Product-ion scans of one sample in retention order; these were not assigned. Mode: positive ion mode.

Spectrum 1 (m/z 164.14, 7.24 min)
Intense [over 20%] | 113.9640, 164.1434
Moderate [5 to 20%] | 72.9377, 90.9482, 131.9744
Faint [up to 5%] | 107.0859

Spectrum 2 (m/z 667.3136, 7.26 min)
Intense [over 20%] | 607.2917, 667.3128
Moderate [5 to 20%] | 459.2165, 460.2261, 461.2334, 473.2352, 593.2767, 608.2956
Faint [up to 5%] | 533.2569

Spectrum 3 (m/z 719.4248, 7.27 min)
Intense [over 20%] | 719.4239
Moderate [5 to 20%] | 370.1989, 441.2357
Faint [up to 5%] | 81.0703, 94.0267, 163.0480, 301.1783, 371.2032, 442.2385

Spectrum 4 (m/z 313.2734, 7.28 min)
Intense [over 20%] | 57.0342, 57.0706, 69.0705, 71.0861, 81.0704, 83.0860, 85.1016, 95.0859, 109.1014
Moderate [5 to 20%] | 55.0549, 67.0548, 89.0601, 97.1016, 103.0757, 123.1170, 313.2750

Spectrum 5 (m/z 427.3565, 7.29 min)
Intense [over 20%] | 69.0704, 81.0704, 83.0860, 93.0703, 95.0859, 107.0858, 109.1013, 119.0856, 121.1013, 123.1169, 133.1012, 135.1168, 147.1167, 149.1324, 159.1168, 161.1324, 163.1479, 175.1479, 189.1640, 201.1637, 215.1796, 257.2260

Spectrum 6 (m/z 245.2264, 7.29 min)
Intense [over 20%] | 81.0703, 95.0859, 107.0858, 109.1014, 121.1013, 123.1169, 135.1168, 149.1324, 161.1324, 163.1479, 175.1481, 189.1637, 203.1794, 245.2262
Moderate [5 to 20%] | 57.0706, 69.0705, 83.0860, 105.0702, 119.0856, 133.1011, 137.1325, 147.1168

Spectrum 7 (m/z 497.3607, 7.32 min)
Intense [over 20%] | 497.3607
Moderate [5 to 20%] | 57.0706, 69.0704, 81.0705, 89.0602, 93.0704, 95.0860, 105.0702, 107.0858, 109.1016, 119.0860, 121.1014, 133.1013, 135.1169, 149.1329, 159.1173, 173.1328, 245.1517, 381.2774, 465.3351
Faint [up to 5%] | 67.0548, 147.1171

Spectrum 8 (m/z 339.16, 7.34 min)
Intense [over 20%] | 159.0112, 171.0113, 176.9854, 187.0060, 189.0057, 191.0010, 205.0167
Moderate [5 to 20%] | 132.9956, 144.9955, 155.0164, 156.9953, 167.0163, 169.0321, 172.9906, 173.0266, 174.9903, 183.0477, 185.0272, 190.0089, 201.0216, 203.0011, 227.0373

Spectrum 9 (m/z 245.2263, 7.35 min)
Intense [over 20%] | 81.0704, 93.0702, 95.0859, 105.0702, 107.0857, 109.1014, 119.0856, 121.1013, 123.1170, 133.1013, 135.1168, 147.1168, 149.1325, 161.1324, 163.1480, 175.1482, 189.1638, 245.2263
Moderate [5 to 20%] | 67.0549, 69.0705, 83.0860, 203.1796

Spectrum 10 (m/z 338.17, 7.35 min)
Intense [over 20%] | 157.0156, 169.0158, 170.9951, 174.9899, 176.9853, 185.0109, 189.0055, 191.0007, 203.0213
Moderate [5 to 20%] | 131.0001, 143.0001, 153.0208, 155.0001, 165.0208, 167.0364, 171.0312, 183.0315, 187.0062, 190.0087, 199.0263, 201.0054, 225.0418

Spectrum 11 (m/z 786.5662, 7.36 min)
Intense [over 20%] | 165.0911, 358.2015
Moderate [5 to 20%] | 359.2048
Faint [up to 5%] | 184.0737

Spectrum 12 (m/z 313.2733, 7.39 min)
Intense [over 20%] | 57.0341, 57.0705, 71.0860, 81.0702, 83.0859, 85.1015, 95.0857
Moderate [5 to 20%] | 55.0548, 67.0547, 69.0704, 89.0601, 97.1014, 103.0756, 109.1012, 123.1167, 313.2741

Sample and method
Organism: Euphorbiaceae
Acquired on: Q-Exactive Plus
Preparation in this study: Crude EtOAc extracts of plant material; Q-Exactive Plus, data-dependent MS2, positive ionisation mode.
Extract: ethyl acetate
Method: Q-Exactive Plus, ddMS2, positive mode
Material: plant crude extract
Setting: New Caledonia
Dataset: New Caledonian Euphorbiaceae part1
